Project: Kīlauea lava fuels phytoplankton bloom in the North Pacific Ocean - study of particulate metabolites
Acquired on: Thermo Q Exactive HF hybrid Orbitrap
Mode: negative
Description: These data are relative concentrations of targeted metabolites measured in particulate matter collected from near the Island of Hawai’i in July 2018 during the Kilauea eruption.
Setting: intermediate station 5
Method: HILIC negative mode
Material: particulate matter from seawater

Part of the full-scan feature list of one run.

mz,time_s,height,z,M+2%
60.957,1175,2.0e5,-,-
61.011,1175,1.2e5,-,-
85.028,1175,5.7e4,-,-
61.010,1176,1.1e5,-,-
318.859,1177,1.1e5,-,-
256.237,1177,8.4e4,-,-
172.976,1178,6.1e4,-,-
169.123,1180,7.3e4,-,-
136.051,1181,1.2e5,-,-
118.040,1181,1.1e5,-,-
91.029,1182,3.3e5,-,-
132.056,1182,2.9e5,-,-
148.051,1182,2.4e5,-,-
122.035,1182,2.2e5,-,-
92.024,1182,2.2e5,-,-
68.013,1182,2.2e5,-,-
131.035,1182,2.1e5,-,-
163.062,1182,2.0e5,-,-
82.029,1182,1.9e5,-,-
121.051,1182,1.8e5,-,-
105.045,1182,1.5e5,-,-
81.045,1182,1.5e5,-,-
157.051,1182,1.4e5,-,-
107.024,1182,1.3e5,-,-
238.892,1182,5.9e4,-,-
75.008,1183,1.3e5,-,-
120.056,1184,2.3e5,-,-
130.040,1184,1.3e5,-,-
171.067,1184,1.1e5,-,-
240.871,1184,8.4e4,-,-
218.970,1185,9.0e4,-,-
134.960,1185,8.3e4,-,-
249.971,1185,7.6e4,-,-
133.017,1188,6.3e4,-,-
61.017,1189,3.1e5,-,-
61.008,1189,1.2e5,-,-
87.008,1189,8.8e4,-,-
61.009,1190,1.4e5,-,-
237.125,1190,1.2e5,-,-
92.024,1190,1.2e5,-,-
98.024,1190,9.6e4,-,-
95.024,1191,8.5e4,-,-
363.871,1191,7.8e4,-,-
271.901,1191,7.7e4,-,-
135.982,1191,9.6e4,-,-
256.237,1191,7.8e4,-,-
193.973,1192,6.5e4,-,-
212.835,1193,1.0e5,-,-
283.630,1193,6.9e4,-,-
214.833,1194,1.2e5,-,-
61.027,1195,2.1e5,-,-
104.985,1196,1.9e5,-,-
172.976,1196,5.3e4,-,-
60.967,1197,2.1e5,-,-
138.914,1197,1.6e5,-,-
312.897,1198,6.6e4,-,-
138.019,1199,1.0e5,-,-
60.957,1200,2.3e5,-,-
93.008,1200,7.5e4,-,-
160.979,1201,3.0e5,-,-
107.933,1201,1.3e5,-,-
306.897,1201,5.7e4,-,-
60.975,1202,1.3e5,-,-
60.870,1203,3.3e5,-,-
61.114,1204,3.2e5,-,-
233.155,1206,6.3e4,-,-
60.869,1207,3.4e5,-,-
136.051,1207,1.6e5,-,-
122.035,1207,1.4e5,-,-
120.056,1207,1.3e5,-,-
81.045,1207,1.1e5,-,-
98.024,1207,9.8e4,-,-
92.959,1207,8.9e4,-,-
560.876,1208,6.4e4,-,-
60.967,1209,2.3e5,-,-
92.024,1209,2.0e5,-,-
157.051,1209,8.8e4,-,-
134.960,1209,7.2e4,-,-
114.935,1210,3.2e5,-,-
60.979,1210,1.2e5,-,-
99.925,1210,9.4e4,-,-
228.070,1210,7.7e4,-,-
129.091,1211,1.1e5,-,-
218.970,1211,9.3e4,-,-
107.043,1211,7.7e4,-,-
161.979,1212,1.0e5,-,-
214.081,1213,2.2e5,-,-
61.010,1213,1.7e5,-,-
60.974,1213,1.5e5,-,-
85.028,1213,6.3e4,-,-
163.062,1214,1.8e5,-,-
61.005,1214,9.7e4,-,-
60.976,1215,1.1e5,-,-
95.979,1215,1.1e5,-,-
129.055,1215,7.8e4,-,-
237.125,1215,7.6e4,-,-
283.630,1216,7.1e4,-,-
61.115,1217,3.4e5,-,-
240.871,1217,8.8e4,-,-
61.011,1218,1.3e5,-,-
224.878,1218,1.0e5,-,-
60.957,1219,1.7e5,-,-
120.056,1219,9.9e4,-,-
326.876,1220,8.4e4,-,-
171.138,1221,9.5e4,-,-
61.027,1222,2.0e5,-,-
270.066,1222,7.4e4,-,-
61.010,1225,1.2e5,-,-
60.869,1227,3.5e5,-,-
169.123,1227,8.3e4,-,-
139.937,1227,7.9e4,-,-
234.947,1228,9.4e4,-,-
560.877,1229,1.1e5,-,-
227.751,1230,1.4e5,-,-
60.976,1231,1.1e5,-,-
61.008,1231,9.5e4,-,-
104.985,1232,1.8e5,-,-
136.979,1232,6.3e4,-,-
105.045,1233,1.4e5,-,-
122.035,1233,1.2e5,-,-
136.051,1233,1.0e5,-,-
87.008,1236,7.1e4,-,-
61.003,1237,2.4e5,-,-
213.074,1237,2.1e5,-,-
165.019,1237,7.3e4,-,-
61.027,1238,2.2e5,-,-
190.918,1238,1.6e5,-,-
143.915,1238,5.0e4,-,-
60.967,1238,2.7e5,-,-
224.878,1239,1.1e5,-,-
133.017,1239,6.8e4,-,-
60.974,1241,1.3e5,-,-
96.976,1241,6.6e4,-,-
120.056,1242,2.6e5,-,-
118.040,1242,2.2e5,-,-
98.024,1242,1.5e5,-,-
150.066,1242,1.4e5,-,-
60.974,1242,9.6e4,-,-
86.024,1242,8.3e4,-,-
311.898,1242,7.5e4,-,-
172.976,1242,7.4e4,-,-
271.901,1242,5.8e4,-,-
136.051,1243,2.2e5,-,-
61.010,1243,1.1e5,-,-
305.897,1243,7.4e4,-,-
61.002,1245,2.8e5,-,-
92.024,1246,2.9e5,-,-
61.004,1247,1.4e5,-,-
60.976,1248,1.3e5,-,-
171.138,1248,6.9e4,-,-
91.029,1250,2.5e5,-,-
208.950,1250,1.6e5,-,-
121.040,1251,6.3e4,-,-
60.869,1252,3.2e5,-,-
233.155,1252,7.6e4,-,-
210.059,1253,2.4e5,-,-
151.039,1253,5.4e4,-,-
60.947,1254,2.3e5,-,-
95.979,1254,8.9e4,-,-
192.972,1255,2.1e5,-,-
283.630,1255,8.9e4,-,-
66.009,1256,1.1e5,-,-
157.051,1256,1.1e5,-,-
258.911,1256,6.7e4,-,-
147.067,1256,6.7e4,-,-
132.056,1257,3.5e5,-,-
85.028,1257,8.0e4,-,-
227.754,1258,1.3e5,-,-
133.040,1258,7.9e4,-,-
92.959,1259,1.0e5,-,-
214.080,1260,2.9e5,-,-
61.008,1260,1.3e5,-,-
228.070,1260,9.9e4,-,-
162.976,1261,1.0e5,-,-
105.045,1262,1.4e5,-,-
264.943,1262,1.3e5,-,-
61.009,1262,9.6e4,-,-
211.282,1262,6.3e4,-,-
212.834,1262,9.8e4,-,-
194.905,1262,9.0e4,-,-
230.955,1262,6.7e4,-,-
61.027,1263,2.2e5,-,-
60.980,1263,9.3e4,-,-
148.112,1263,5.9e4,-,-
348.881,1264,8.2e4,-,-
237.125,1264,7.6e4,-,-
169.123,1264,7.2e4,-,-
212.872,1264,6.6e4,-,-
117.040,1265,1.0e5,-,-
125.899,1268,2.8e5,-,-
176.956,1268,2.2e5,-,-
256.237,1269,9.6e4,-,-
89.023,1269,9.1e4,-,-
61.036,1270,1.7e5,-,-
99.925,1270,9.9e4,-,-
111.019,1270,6.6e4,-,-
129.055,1270,6.4e4,-,-
136.051,1271,1.7e5,-,-
98.024,1271,1.1e5,-,-
95.024,1271,9.9e4,-,-
